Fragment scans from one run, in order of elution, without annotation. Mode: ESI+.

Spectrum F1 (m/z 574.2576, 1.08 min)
(574.2546, 100)|(471.2260, 27)|(187.0942, 15)|(517.2324, 12)|(102.0393, 12)|(126.0363, 11)|(322.1234, 11)|(211.1360, 10)|(244.1290, 9)|(293.2578, 9)|(84.0729, 9)|(185.0954, 9)|(529.2525, 9)|(255.1312, 9)

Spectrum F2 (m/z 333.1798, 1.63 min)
(149.0459, 100)|(105.0172, 34)|(159.0858, 10)|(111.0509, 10)|(84.0234, 9)|(86.0777, 9)|(110.0558, 9)|(129.0883, 9)|(133.0712, 9)|(150.0457, 9)|(112.0231, 8)|(126.0005, 8)|(208.0907, 8)|(106.0261, 8)

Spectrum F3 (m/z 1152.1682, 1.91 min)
(231.1632, 100)|(229.1468, 41)|(166.0744, 18)|(486.1996, 17)|(230.1477, 16)|(204.0555, 16)|(526.2586, 16)|(230.1703, 15)|(233.1599, 15)|(372.2335, 15)|(933.1050, 14)|(52.9456, 14)|(693.2335, 14)|(232.1986, 14)

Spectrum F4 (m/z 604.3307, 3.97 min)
(243.1252, 100)|(342.1956, 38)|(263.1298, 36)|(215.1293, 27)|(116.0535, 17)|(219.1403, 15)|(120.0649, 13)|(229.1122, 12)|(343.1991, 11)|(244.1294, 11)|(489.2644, 10)|(490.2250, 10)|(229.1438, 8)|(215.1600, 7)

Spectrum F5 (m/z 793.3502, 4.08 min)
(229.1453, 100)|(230.1479, 21)|(560.2269, 15)|(343.1941, 12)|(455.1664, 11)|(631.2126, 10)|(116.0507, 10)|(789.4301, 9)|(445.1551, 9)|(699.2471, 9)|(755.3864, 8)|(565.2906, 8)|(352.1631, 8)|(302.1391, 8)

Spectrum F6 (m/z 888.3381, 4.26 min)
(888.3370, 100)|(227.0931, 18)|(662.2695, 12)|(539.2485, 11)|(555.2061, 8)|(556.2048, 8)|(540.2559, 8)|(702.2792, 8)|(303.1583, 7)|(541.2359, 7)|(375.1746, 6)|(204.0732, 6)|(227.1191, 6)|(527.2114, 6)

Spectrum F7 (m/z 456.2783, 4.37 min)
(229.1449, 100)|(370.2057, 47)|(131.1039, 32)|(201.1105, 31)|(230.1435, 31)|(173.1167, 30)|(101.0556, 30)|(197.1123, 24)|(242.1396, 23)|(311.1611, 22)|(86.0768, 19)|(241.1778, 17)|(102.0393, 16)|(260.1475, 16)

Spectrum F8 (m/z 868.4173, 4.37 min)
(302.1426, 100)|(468.2065, 32)|(539.2828, 20)|(451.1971, 17)|(567.2740, 15)|(339.1614, 13)|(230.1538, 12)|(542.2805, 11)|(609.2717, 11)|(303.1446, 11)|(643.2715, 11)|(132.9726, 10)|(201.1126, 10)|(226.2092, 10)

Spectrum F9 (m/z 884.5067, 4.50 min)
(884.5107, 100)|(656.3640, 17)|(436.2578, 16)|(702.3544, 15)|(716.3583, 15)|(183.2177, 14)|(385.6846, 14)|(640.3807, 14)|(753.2080, 14)|(505.3019, 14)|(657.3729, 13)|(786.8890, 13)|(703.0394, 13)|(797.4581, 13)

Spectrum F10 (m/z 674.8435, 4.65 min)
(263.1282, 100)|(187.1306, 25)|(264.1316, 18)|(314.0573, 16)|(211.1294, 15)|(341.1275, 15)|(213.0875, 15)|(616.8565, 15)|(84.0292, 15)|(295.1640, 14)|(570.6632, 14)|(168.0323, 14)|(230.0737, 14)|(313.1350, 14)

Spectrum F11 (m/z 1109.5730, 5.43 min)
(403.1797, 100)|(516.2595, 31)|(517.2692, 24)|(424.2426, 24)|(1043.5576, 23)|(404.1888, 20)|(227.0982, 19)|(442.2747, 19)|(349.7587, 18)|(337.7910, 15)|(867.3577, 14)|(817.3998, 13)|(232.0896, 13)|(340.2104, 13)

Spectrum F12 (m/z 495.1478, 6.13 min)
(437.1884, 100)|(438.1928, 46)|(105.0233, 11)|(184.0594, 11)|(157.0537, 10)|(101.0476, 10)|(313.1737, 10)|(439.0276, 10)|(226.1643, 9)|(304.1196, 9)|(130.0316, 9)|(288.9299, 9)|(439.1805, 8)|(351.0200, 8)

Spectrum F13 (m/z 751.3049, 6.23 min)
(437.1879, 100)|(438.1860, 30)|(120.0643, 18)|(602.8068, 18)|(134.9908, 17)|(175.0284, 17)|(440.2238, 17)|(131.1039, 17)|(224.9908, 16)|(329.1761, 15)|(337.2904, 15)|(381.1924, 15)|(253.0398, 15)|(305.9684, 15)

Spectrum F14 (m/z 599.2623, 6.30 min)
(311.1200, 100)|(313.1179, 29)|(329.1315, 29)|(142.9247, 26)|(312.1208, 17)|(98.9025, 17)|(143.1040, 16)|(136.0602, 15)|(357.1886, 13)|(305.0580, 13)|(363.3845, 13)|(252.8849, 12)|(286.3103, 12)|(307.3156, 12)

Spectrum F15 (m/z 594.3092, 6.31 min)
(311.1204, 100)|(142.9236, 39)|(312.1203, 34)|(329.1288, 15)|(290.1443, 9)|(122.9393, 8)|(313.1596, 7)|(313.1173, 6)|(306.1701, 6)|(294.7816, 5)|(141.0305, 5)|(193.0804, 5)|(330.1291, 5)|(160.9317, 5)

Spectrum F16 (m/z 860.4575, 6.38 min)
(311.1186, 100)|(184.0597, 13)|(290.1401, 12)|(312.1223, 12)|(249.1525, 10)|(295.2186, 10)|(289.1435, 9)|(380.1606, 8)|(694.3587, 8)|(311.1681, 8)|(484.2549, 8)|(156.9665, 8)|(329.1337, 8)|(516.3120, 7)

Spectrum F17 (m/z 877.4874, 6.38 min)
(311.1193, 100)|(611.2523, 38)|(599.2690, 23)|(312.1273, 18)|(284.1826, 16)|(289.0245, 13)|(594.2452, 13)|(612.2452, 12)|(313.1083, 12)|(578.2762, 11)|(141.1863, 11)|(309.8089, 11)|(612.2880, 11)|(291.1287, 11)

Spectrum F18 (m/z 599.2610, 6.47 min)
(311.1184, 100)|(313.1167, 27)|(142.9281, 25)|(226.0089, 15)|(542.3315, 15)|(250.0949, 14)|(317.0592, 14)|(312.1231, 13)|(341.3002, 13)|(155.0000, 13)|(270.9019, 13)|(137.0818, 12)|(497.3748, 12)|(427.0314, 12)

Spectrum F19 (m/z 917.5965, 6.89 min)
(482.2585, 100)|(480.3058, 72)|(482.3544, 46)|(481.3053, 45)|(438.2970, 45)|(339.2823, 41)|(340.2866, 29)|(462.2906, 24)|(483.2621, 18)|(483.3696, 17)|(439.2953, 13)|(460.2782, 12)|(284.2893, 12)|(419.2503, 10)

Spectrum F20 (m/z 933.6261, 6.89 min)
(496.3392, 100)|(497.3355, 26)|(498.3451, 10)|(482.2556, 10)|(184.0603, 10)|(460.2738, 8)|(478.3266, 7)|(159.0784, 6)|(502.2834, 6)|(482.3596, 6)|(545.3290, 6)|(438.3027, 5)|(493.2117, 5)|(529.2513, 5)

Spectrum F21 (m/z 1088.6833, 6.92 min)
(438.2942, 100)|(504.3372, 39)|(439.2950, 35)|(104.0873, 24)|(482.3628, 19)|(544.3299, 19)|(1086.2997, 15)|(230.1399, 14)|(562.3071, 13)|(198.0399, 13)|(391.1065, 12)|(94.0922, 11)|(482.4453, 11)|(398.6556, 11)

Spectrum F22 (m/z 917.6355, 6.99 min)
(481.3402, 100)|(480.3452, 78)|(482.3550, 29)|(502.3288, 27)|(483.3577, 24)|(504.3398, 19)|(142.0146, 17)|(524.2726, 15)|(417.2538, 15)|(108.0669, 14)|(483.4344, 14)|(301.1234, 14)|(544.3464, 14)|(418.8634, 14)

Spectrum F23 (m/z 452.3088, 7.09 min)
(280.2924, 100)|(298.3034, 28)|(282.2968, 17)|(281.2975, 17)|(378.2672, 14)|(452.3122, 13)|(111.0991, 11)|(239.0829, 11)|(324.3213, 10)|(95.0668, 10)|(197.9309, 10)|(98.9628, 10)|(142.0122, 10)|(154.9946, 10)

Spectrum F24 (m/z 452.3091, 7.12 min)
(280.2932, 100)|(281.2978, 36)|(298.3026, 21)|(98.9634, 9)|(154.9966, 9)|(452.3101, 9)|(299.3008, 8)|(140.0547, 7)|(434.3034, 7)|(378.2678, 5)|(282.2983, 5)|(84.0583, 5)|(136.0045, 5)|(82.0506, 4)

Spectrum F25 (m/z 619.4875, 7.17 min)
(321.2331, 100)|(322.2361, 16)|(341.3057, 7)|(155.0345, 6)|(131.0674, 5)|(270.8067, 5)|(320.2207, 4)|(318.2111, 4)|(367.1289, 4)|(352.0820, 4)|(209.1876, 4)|(319.2431, 4)|(426.1728, 4)

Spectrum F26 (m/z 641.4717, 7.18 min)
(343.2186, 100)|(321.2310, 45)|(344.2214, 33)|(345.2275, 31)|(317.1723, 28)|(325.2072, 27)|(341.2070, 19)|(312.2107, 19)|(339.1475, 17)|(172.9304, 17)|(326.2128, 16)|(340.1570, 16)|(342.2046, 16)|(313.2157, 15)

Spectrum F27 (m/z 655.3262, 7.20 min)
(339.1507, 100)|(338.0951, 21)|(340.1570, 17)|(355.1176, 12)|(539.2014, 12)|(460.1266, 12)|(237.7844, 12)|(391.1774, 12)|(243.9240, 11)|(341.1662, 11)|(384.3192, 11)|(244.8221, 11)|(357.1659, 11)|(477.1678, 11)

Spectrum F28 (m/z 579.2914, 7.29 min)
(301.1342, 100)|(302.1374, 27)|(303.1427, 18)|(154.9962, 10)|(302.1800, 6)|(170.9987, 6)|(98.9741, 6)|(282.2713, 6)|(151.0185, 6)|(308.0131, 6)|(150.0112, 5)|(111.9706, 5)|(345.2338, 5)|(337.1554, 5)

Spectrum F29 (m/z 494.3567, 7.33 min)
(184.0609, 100)|(104.0918, 49)|(494.3578, 38)|(124.9818, 30)|(240.0915, 21)|(166.0502, 20)|(217.0760, 13)|(102.9795, 13)|(438.0453, 12)|(87.0747, 12)|(270.0191, 12)|(325.2673, 12)|(353.2970, 12)|(109.0840, 11)

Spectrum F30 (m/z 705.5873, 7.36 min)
(184.0616, 100)|(364.2760, 14)|(365.2730, 9)|(134.9863, 8)|(195.0828, 8)|(301.1237, 7)|(429.2675, 7)|(592.2658, 7)|(556.3603, 7)|(169.0571, 7)|(645.3101, 7)|(124.9805, 6)|(537.2739, 6)|(368.2209, 6)

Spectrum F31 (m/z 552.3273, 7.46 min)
(184.0626, 100)|(294.2756, 13)|(293.2769, 13)|(367.3123, 10)|(368.3163, 9)|(154.9949, 8)|(185.0652, 8)|(83.0641, 8)|(115.0419, 8)|(327.1989, 8)|(397.4025, 7)|(88.0196, 7)|(104.0901, 7)|(344.3121, 7)

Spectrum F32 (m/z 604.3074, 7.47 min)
(487.2728, 100)|(488.2767, 38)|(546.3480, 34)|(104.0891, 33)|(146.9681, 32)|(341.3014, 31)|(421.2663, 24)|(342.3070, 23)|(343.3264, 18)|(547.3551, 15)|(153.0776, 15)|(339.2133, 15)|(99.0251, 15)|(490.6626, 15)

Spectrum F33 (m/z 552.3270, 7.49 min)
(184.0626, 100)|(367.3137, 33)|(104.0881, 20)|(185.0630, 19)|(124.9850, 16)|(368.3151, 13)|(367.1953, 13)|(154.9941, 12)|(89.0225, 11)|(186.0596, 11)|(301.1367, 11)|(247.0857, 10)|(281.1268, 10)|(86.0738, 10)

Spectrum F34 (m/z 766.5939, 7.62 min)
(466.3243, 100)|(467.3251, 32)|(294.3083, 23)|(312.3194, 15)|(154.9953, 14)|(184.0571, 11)|(392.2897, 11)|(448.3150, 11)|(313.3348, 10)|(468.3408, 7)|(449.3231, 5)|(466.3855, 5)|(314.3287, 5)|(450.3299, 4)

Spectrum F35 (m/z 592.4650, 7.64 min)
(104.0900, 100)|(592.4686, 40)|(184.0603, 24)|(590.4399, 20)|(147.1034, 19)|(86.0812, 17)|(290.9781, 17)|(185.0631, 16)|(204.0243, 16)|(339.2686, 15)|(124.9851, 15)|(293.0912, 14)|(166.0437, 14)|(337.1007, 14)

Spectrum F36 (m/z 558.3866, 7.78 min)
(499.3104, 100)|(104.0896, 49)|(500.3147, 30)|(198.9608, 29)|(260.0896, 25)|(258.2674, 21)|(343.2123, 16)|(408.0580, 16)|(466.2360, 14)|(497.2982, 14)|(261.0844, 14)|(228.1928, 14)|(371.2174, 14)|(86.0756, 13)

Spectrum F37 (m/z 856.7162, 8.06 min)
(184.0619, 100)|(185.0672, 14)|(413.2151, 12)|(854.7269, 12)|(186.0696, 11)|(152.0564, 11)|(584.3890, 11)|(588.3170, 11)|(184.0926, 11)|(438.3536, 11)|(516.3101, 11)|(124.9925, 10)|(331.0838, 10)|(135.9931, 10)

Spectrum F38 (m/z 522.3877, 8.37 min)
(348.3562, 100)|(366.3674, 42)|(154.9969, 21)|(502.3680, 19)|(349.3654, 18)|(250.2428, 18)|(367.3676, 16)|(173.0150, 13)|(97.0683, 12)|(119.0340, 12)|(215.1356, 11)|(176.0558, 11)|(399.2790, 11)|(81.0495, 10)

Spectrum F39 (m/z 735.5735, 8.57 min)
(379.2769, 100)|(184.0624, 38)|(380.2790, 26)|(375.2145, 17)|(340.2986, 10)|(168.0248, 8)|(202.0838, 8)|(336.1161, 8)|(123.0323, 7)|(379.3794, 7)|(167.9630, 7)|(275.1329, 7)|(652.2476, 7)|(266.2562, 7)

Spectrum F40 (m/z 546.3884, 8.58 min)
(374.3716, 100)|(392.3821, 51)|(375.3735, 27)|(393.3874, 26)|(119.0703, 24)|(376.3845, 22)|(95.0653, 21)|(137.1235, 19)|(528.3738, 18)|(154.9987, 15)|(546.3823, 15)|(173.0013, 14)|(163.1387, 14)|(213.0877, 12)

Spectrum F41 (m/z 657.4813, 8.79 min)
(339.2817, 100)|(351.2219, 36)|(340.2826, 28)|(352.2231, 27)|(341.2827, 11)|(338.2683, 9)|(330.6606, 9)|(338.1329, 7)|(528.3541, 6)|(264.2585, 6)|(595.2078, 6)|(188.0174, 6)|(93.9304, 6)|(306.8247, 6)

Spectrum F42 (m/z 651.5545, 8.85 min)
(337.2650, 100)|(339.2798, 94)|(340.2867, 29)|(338.2717, 27)|(339.3433, 11)|(278.7920, 7)|(348.1583, 7)|(332.3981, 6)|(142.9234, 6)|(336.2839, 6)|(351.2439, 6)|(375.2237, 6)|(337.1484, 6)|(236.2239, 6)

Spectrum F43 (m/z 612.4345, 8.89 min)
(553.3596, 100)|(104.0895, 40)|(554.3629, 34)|(612.4285, 25)|(555.3721, 13)|(551.3500, 12)|(552.3516, 6)|(86.0740, 6)|(146.9687, 5)|(211.0293, 5)|(301.2077, 5)|(509.3287, 5)

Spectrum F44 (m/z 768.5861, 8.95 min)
(184.0621, 100)|(709.5139, 19)|(425.2402, 15)|(365.2995, 11)|(768.5929, 9)|(710.5130, 9)|(146.9682, 8)|(563.5292, 8)|(397.2192, 8)|(401.2444, 7)|(423.2542, 7)|(428.2526, 6)|(711.5151, 6)|(564.5343, 6)

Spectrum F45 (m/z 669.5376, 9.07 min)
(327.2199, 100)|(328.2265, 25)|(104.0911, 23)|(151.0258, 16)|(337.1679, 15)|(667.5358, 14)|(610.4173, 14)|(254.7503, 13)|(367.3096, 13)|(117.0574, 13)|(302.3315, 13)|(487.4273, 13)|(162.0357, 12)|(365.3463, 12)

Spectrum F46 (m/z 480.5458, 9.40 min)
(480.5424, 100)|(324.2627, 40)|(380.3404, 22)|(341.2940, 20)|(184.8738, 18)|(162.0408, 15)|(97.0878, 14)|(128.9321, 12)|(133.0850, 12)|(171.0455, 12)|(334.3506, 12)|(422.2098, 12)|(255.0456, 12)|(266.2767, 12)

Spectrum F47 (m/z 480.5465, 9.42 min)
(480.5459, 100)|(324.2653, 33)|(337.0974, 14)|(155.0076, 13)|(167.0650, 13)|(127.0451, 12)|(227.0085, 11)|(266.2761, 10)|(343.1136, 10)|(380.3453, 10)|(116.0359, 10)|(126.9958, 9)|(341.2785, 9)|(334.3418, 9)

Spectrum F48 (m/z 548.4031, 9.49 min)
(298.3371, 100)|(377.3804, 67)|(474.3583, 64)|(296.3243, 59)|(376.3867, 59)|(286.1792, 58)|(241.0235, 57)|(255.0519, 53)|(545.3726, 52)|(239.1137, 51)|(384.9042, 51)|(98.9638, 50)|(177.0966, 47)|(255.1504, 46)

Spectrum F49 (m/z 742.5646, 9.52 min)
(184.0624, 100)|(742.5718, 15)|(233.0142, 12)|(185.0665, 11)|(163.9929, 11)|(186.0678, 11)|(684.5117, 11)|(362.2259, 11)|(146.9709, 10)|(465.2197, 10)|(125.1190, 10)|(684.4005, 9)|(285.2921, 9)|(242.9161, 9)

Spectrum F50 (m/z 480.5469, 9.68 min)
(480.5442, 100)|(324.2645, 21)|(96.0659, 11)|(179.0838, 10)|(335.2636, 10)|(162.1244, 9)|(107.0667, 8)|(380.3393, 8)|(228.2754, 8)|(270.3067, 8)|(337.1029, 8)|(193.0749, 8)|(371.2522, 8)|(99.0153, 8)

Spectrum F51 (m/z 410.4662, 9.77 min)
(410.4674, 100)|(119.0536, 21)|(156.0911, 17)|(192.0791, 15)|(167.0726, 14)|(352.1386, 13)|(189.0055, 13)|(362.3775, 13)|(215.2464, 12)|(301.1339, 11)|(351.1805, 11)|(120.9331, 11)|(162.0486, 11)|(250.0762, 11)

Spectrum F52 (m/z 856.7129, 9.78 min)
(184.0613, 100)|(185.0663, 21)|(381.2704, 11)|(82.8922, 10)|(175.0312, 10)|(445.2353, 10)|(677.5481, 10)|(219.0725, 9)|(795.5962, 9)|(178.1088, 9)|(188.0747, 9)|(511.3486, 9)|(711.2762, 8)|(843.6430, 8)

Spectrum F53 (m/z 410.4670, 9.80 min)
(410.4663, 100)|(82.0452, 14)|(184.8737, 9)|(93.0402, 8)|(301.1238, 7)|(240.1138, 7)|(186.2047, 7)|(242.2750, 7)|(369.0833, 7)|(159.0281, 7)|(216.2390, 7)|(99.0508, 6)|(295.1639, 6)|(272.0153, 6)

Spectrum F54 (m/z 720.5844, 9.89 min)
(184.0607, 100)|(87.0266, 17)|(185.0671, 14)|(176.0576, 11)|(316.1859, 11)|(718.8130, 10)|(184.1044, 10)|(283.1107, 10)|(311.8809, 10)|(339.2873, 10)|(312.0600, 9)|(316.7694, 9)|(682.5667, 9)|(136.0604, 9)

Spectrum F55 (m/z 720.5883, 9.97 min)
(184.0617, 100)|(185.0677, 15)|(720.5875, 14)|(87.0273, 10)|(184.8928, 10)|(293.1253, 10)|(479.3334, 10)|(209.1131, 10)|(242.8419, 10)|(186.1221, 9)|(519.4766, 9)|(208.8889, 9)|(121.0030, 8)|(124.9517, 8)

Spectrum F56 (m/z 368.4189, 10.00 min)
(368.4196, 100)|(213.1049, 13)|(158.0842, 12)|(324.3174, 11)|(137.0544, 10)|(173.0637, 10)|(225.0711, 10)|(245.1424, 10)|(359.6609, 9)|(230.1337, 9)|(264.1189, 9)|(277.1010, 9)|(265.0793, 9)|(150.8840, 9)

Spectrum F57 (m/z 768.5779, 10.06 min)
(184.0624, 100)|(627.5360, 32)|(341.3042, 26)|(768.5866, 23)|(709.5052, 20)|(146.9679, 17)|(194.9914, 17)|(577.5107, 13)|(585.5142, 12)|(168.0217, 11)|(443.9821, 11)|(473.0435, 11)|(710.5218, 11)|(123.0996, 10)

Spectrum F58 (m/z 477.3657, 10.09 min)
(133.0693, 100)|(216.9095, 89)|(291.2195, 75)|(340.3614, 73)|(158.9859, 71)|(90.9598, 68)|(256.2636, 68)|(133.0922, 67)|(217.1380, 66)|(475.2806, 59)|(161.0406, 58)|(217.1116, 58)|(313.2589, 55)|(429.1629, 55)

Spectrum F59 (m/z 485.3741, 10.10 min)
(326.2817, 100)|(485.3710, 28)|(268.2952, 28)|(309.2564, 23)|(140.0929, 23)|(336.3613, 21)|(86.0769, 17)|(243.8343, 17)|(116.0358, 16)|(327.2838, 14)|(482.5247, 14)|(149.1209, 13)|(170.1991, 13)|(184.8763, 12)

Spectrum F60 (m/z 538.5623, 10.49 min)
(282.2715, 100)|(281.2900, 32)|(536.5726, 26)|(283.2719, 20)|(299.2997, 18)|(536.6227, 12)|(536.5913, 11)|(91.9998, 10)|(97.0486, 9)|(134.9908, 9)|(253.2548, 9)|(257.0846, 8)|(428.0299, 8)|(176.0530, 7)

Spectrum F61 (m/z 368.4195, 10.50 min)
(368.4222, 100)|(324.3211, 10)|(325.3247, 7)|(158.9505, 7)|(144.1226, 6)|(90.9577, 6)|(103.0380, 6)|(185.8726, 6)|(166.9954, 6)|(249.0773, 5)|(103.9928, 5)|(176.0531, 5)|(195.9530, 5)|(201.1860, 5)

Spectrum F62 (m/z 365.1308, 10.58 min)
(112.0592, 100)|(90.9603, 81)|(257.1331, 79)|(162.0361, 77)|(281.0175, 77)|(192.7854, 75)|(219.1052, 74)|(103.9950, 73)|(227.1196, 73)|(239.0804, 69)|(281.8412, 68)|(238.2328, 65)|(279.1676, 65)|(231.0885, 60)

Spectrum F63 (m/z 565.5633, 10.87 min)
(282.2699, 100)|(310.3036, 97)|(311.3043, 35)|(299.2960, 19)|(327.3283, 19)|(176.0504, 17)|(510.5479, 16)|(283.2697, 16)|(91.9617, 14)|(230.0858, 14)|(310.3447, 14)|(312.3090, 14)|(406.3388, 13)|(87.9545, 13)

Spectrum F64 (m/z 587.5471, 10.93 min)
(587.5466, 100)|(206.8783, 12)|(216.9166, 10)|(133.0716, 9)|(135.9632, 9)|(147.9949, 8)|(218.9082, 8)|(545.5599, 8)|(262.2463, 8)|(256.9516, 8)|(226.0693, 7)|(421.0477, 7)|(175.0131, 7)|(192.0657, 7)

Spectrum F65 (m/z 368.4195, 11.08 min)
(368.4200, 100)|(213.0968, 23)|(259.0047, 14)|(103.9931, 13)|(283.1144, 13)|(162.9841, 13)|(134.9913, 13)|(284.2830, 13)|(175.0250, 12)|(107.9472, 12)|(230.1317, 11)|(125.0809, 10)|(243.9310, 10)|(198.8528, 10)

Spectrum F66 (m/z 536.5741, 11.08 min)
(536.5734, 100)|(282.2709, 64)|(281.2887, 36)|(492.5418, 30)|(299.2963, 19)|(300.2997, 16)|(274.9290, 15)|(283.2797, 15)|(284.2871, 14)|(103.9921, 13)|(354.9352, 13)|(176.0524, 13)|(215.9926, 13)|(219.0464, 12)

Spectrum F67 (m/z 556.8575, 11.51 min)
(216.9105, 100)|(226.9398, 38)|(242.2876, 32)|(221.1322, 28)|(190.0085, 28)|(196.8535, 26)|(554.6224, 26)|(286.9870, 25)|(170.0098, 25)|(257.1455, 25)|(297.9818, 25)|(295.9195, 24)|(89.0507, 23)|(129.1558, 23)

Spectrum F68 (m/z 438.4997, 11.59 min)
(438.4998, 100)|(103.9929, 21)|(158.9557, 15)|(87.9602, 15)|(342.2303, 15)|(208.8833, 15)|(75.0629, 13)|(90.9597, 13)|(155.0026, 12)|(171.9883, 12)|(175.0219, 12)|(204.0825, 11)|(297.1247, 11)|(149.0122, 11)

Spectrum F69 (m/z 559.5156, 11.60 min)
(559.5151, 100)|(226.9411, 35)|(158.9523, 22)|(134.0023, 18)|(195.9671, 16)|(451.2414, 16)|(503.2822, 15)|(90.9594, 15)|(204.9996, 15)|(331.9271, 14)|(300.7750, 14)|(363.1463, 14)|(298.2085, 13)|(162.0309, 13)

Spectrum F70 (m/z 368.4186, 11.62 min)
(368.4202, 100)|(184.8795, 16)|(150.1259, 10)|(103.9928, 10)|(325.3359, 9)|(237.1048, 9)|(105.0499, 9)|(191.0858, 9)|(179.0920, 9)|(230.1284, 9)|(130.9630, 8)|(203.0913, 8)|(175.0234, 8)|(213.1030, 8)

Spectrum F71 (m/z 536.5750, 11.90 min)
(536.5750, 100)|(270.3090, 21)|(282.2729, 18)|(206.1202, 12)|(184.8780, 11)|(240.1855, 11)|(218.9142, 10)|(250.1711, 10)|(190.0120, 10)|(105.0481, 9)|(104.9870, 9)|(282.3063, 9)|(411.2019, 9)|(470.1995, 9)

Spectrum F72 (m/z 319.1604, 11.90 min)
(319.1610, 100)|(238.1049, 18)|(237.1059, 16)|(317.1286, 15)|(213.1033, 14)|(263.0970, 13)|(282.3022, 12)|(134.0551, 12)|(261.1028, 12)|(236.0955, 12)|(205.0940, 11)|(278.1325, 11)|(107.0402, 10)|(200.1109, 10)

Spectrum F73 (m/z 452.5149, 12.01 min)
(452.5128, 100)|(256.3013, 18)|(176.1111, 9)|(162.0637, 8)|(80.9283, 8)|(242.2690, 8)|(82.9265, 8)|(249.0993, 8)|(111.0741, 8)|(227.1641, 7)|(134.9817, 7)|(204.9937, 7)|(239.1323, 7)|(195.9586, 7)

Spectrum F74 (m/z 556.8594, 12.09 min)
(216.9161, 100)|(226.9421, 63)|(158.9530, 52)|(150.9993, 50)|(364.0640, 45)|(181.0075, 43)|(233.0221, 42)|(287.9920, 42)|(362.0337, 42)|(133.0739, 40)|(134.9866, 40)|(357.0505, 40)|(364.8002, 40)|(406.8954, 40)

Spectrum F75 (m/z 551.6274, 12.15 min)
(551.6274, 100)|(492.5381, 61)|(218.9100, 53)|(296.2814, 47)|(216.9140, 39)|(123.1026, 36)|(249.1302, 35)|(107.9529, 33)|(492.5708, 32)|(548.3887, 31)|(233.0319, 29)|(254.2521, 29)|(223.0594, 29)|(162.0378, 28)

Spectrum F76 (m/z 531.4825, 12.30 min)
(531.4822, 100)|(226.9453, 46)|(158.9507, 20)|(135.0671, 16)|(408.0983, 16)|(233.0687, 15)|(203.0626, 14)|(273.1248, 14)|(515.2574, 14)|(95.0687, 14)|(197.0230, 14)|(339.1696, 13)|(353.1798, 13)|(134.9893, 13)

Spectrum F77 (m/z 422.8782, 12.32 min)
(158.9520, 100)|(226.9401, 100)|(218.9048, 91)|(421.2300, 66)|(195.1072, 52)|(237.0463, 48)|(366.1448, 46)|(85.0934, 45)|(420.3003, 43)|(216.9139, 41)|(90.9581, 39)|(134.9900, 39)|(227.9497, 39)|(381.2352, 38)

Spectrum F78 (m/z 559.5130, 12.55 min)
(559.5120, 100)|(216.9131, 49)|(158.9509, 30)|(162.9836, 20)|(226.9412, 19)|(160.9518, 16)|(207.1997, 16)|(186.9175, 15)|(82.9246, 14)|(134.9862, 14)|(137.0848, 14)|(138.9158, 14)|(322.7658, 14)|(230.9731, 13)

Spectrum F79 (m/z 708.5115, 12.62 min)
(607.3952, 100)|(663.4518, 77)|(551.3297, 76)|(495.2670, 66)|(664.4578, 54)|(608.3920, 38)|(552.3334, 37)|(424.4645, 20)|(609.4024, 17)|(362.9421, 17)|(298.9921, 16)|(429.0435, 15)|(134.9916, 15)|(134.0066, 14)

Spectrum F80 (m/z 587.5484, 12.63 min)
(587.5508, 100)|(226.9409, 30)|(147.0016, 25)|(216.9123, 23)|(585.5143, 20)|(199.1584, 17)|(176.0538, 13)|(103.0261, 13)|(462.9893, 13)|(162.9840, 13)|(164.9698, 13)|(521.6772, 13)|(439.2203, 12)|(133.0670, 12)

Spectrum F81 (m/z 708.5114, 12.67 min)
(663.4511, 100)|(607.3878, 85)|(551.3250, 65)|(664.4513, 51)|(608.3942, 49)|(552.3328, 40)|(495.2652, 39)|(439.1998, 21)|(665.4553, 20)|(609.3995, 18)|(553.3282, 15)|(496.2613, 9)|(449.2391, 8)|(687.4402, 7)

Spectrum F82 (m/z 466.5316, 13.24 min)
(466.5286, 100)|(399.2798, 6)|(154.9952, 6)|(387.9449, 6)|(240.2651, 5)|(243.2976, 5)|(270.3004, 5)|(411.8583, 5)|(240.1203, 5)|(423.1953, 5)|(268.0596, 5)|(249.2187, 4)|(45.9856, 4)|(216.9181, 4)

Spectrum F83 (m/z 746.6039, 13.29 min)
(184.0613, 100)|(604.5460, 14)|(226.9433, 12)|(605.5468, 12)|(183.9884, 10)|(483.7614, 9)|(603.5287, 9)|(218.9225, 9)|(578.7798, 9)|(123.1007, 8)|(227.0893, 8)|(743.5289, 8)|(140.0525, 8)|(158.9556, 8)

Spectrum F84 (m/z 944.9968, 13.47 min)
(944.9983, 100)|(366.1521, 84)|(136.0624, 66)|(612.4698, 62)|(114.0439, 60)|(830.7620, 60)|(120.0643, 57)|(694.1542, 56)|(382.8474, 55)|(256.1260, 52)|(220.9299, 50)|(300.2024, 50)|(851.4474, 50)|(761.5560, 45)

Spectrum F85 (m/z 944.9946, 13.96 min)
(944.9858, 100)|(332.0569, 42)|(724.0081, 39)|(835.7026, 35)|(789.0092, 34)|(788.7411, 31)|(119.9902, 29)|(818.8016, 29)|(209.1042, 28)|(637.6768, 28)|(778.9125, 28)|(321.2283, 27)|(586.8125, 26)|(223.0507, 25)

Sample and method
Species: Homo sapiens
MS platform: maXis
Sample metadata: material: sputum; method: C18 reversed-phase, positive ESI, maXis qTOF
Data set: Cross Sectional CF Sputum Samples
Accession: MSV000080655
